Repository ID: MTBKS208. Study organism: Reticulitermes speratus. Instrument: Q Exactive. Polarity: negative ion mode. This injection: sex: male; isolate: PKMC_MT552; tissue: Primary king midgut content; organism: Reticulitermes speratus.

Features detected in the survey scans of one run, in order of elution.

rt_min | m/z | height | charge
4.39 | 492.820 | 1.2e5 | -
4.39 | 324.908 | 1.0e5 | -
4.39 | 334.863 | 9.7e4 | -
4.39 | 414.877 | 6.2e4 | -
4.39 | 476.775 | 5.8e4 | -
4.51 | 431.184 | 2.8e5 | 1
4.62 | 387.287 | 6.5e4 | -
4.69 | 230.956 | 5.2e4 | -
4.75 | 482.789 | 9.8e4 | -
4.82 | 266.952 | 1.2e5 | -
4.93 | 338.916 | 5.8e4 | -
4.99 | 476.775 | 6.5e4 | -
4.99 | 488.807 | 6.2e4 | -
5.02 | 336.859 | 6.4e5 | -
5.02 | 482.789 | 1.7e5 | -
5.02 | 340.836 | 1.0e5 | -
5.02 | 250.908 | 4.6e4 | -
5.02 | 554.719 | 4.6e4 | -
5.06 | 308.864 | 6.4e4 | -
5.09 | 466.816 | 1.9e5 | -
5.09 | 326.830 | 1.4e5 | -
5.09 | 618.764 | 6.1e4 | -
5.09 | 481.792 | 5.6e4 | -
5.30 | 256.955 | 1.8e6 | -
5.30 | 386.841 | 1.1e5 | -
5.30 | 350.912 | 4.9e4 | -
5.33 | 346.890 | 2.1e5 | -
5.33 | 326.830 | 1.4e5 | -
5.33 | 521.773 | 1.4e5 | -
5.33 | 328.885 | 1.0e5 | -
5.33 | 492.820 | 9.2e4 | -
5.33 | 396.838 | 8.9e4 | -
5.33 | 453.786 | 8.3e4 | -
5.33 | 476.776 | 6.3e4 | -
5.33 | 481.792 | 4.9e4 | -
5.36 | 336.859 | 6.9e5 | -
5.36 | 278.903 | 3.2e5 | -
5.36 | 482.788 | 2.0e5 | -
5.36 | 424.833 | 1.2e5 | -
5.36 | 334.864 | 9.3e4 | -
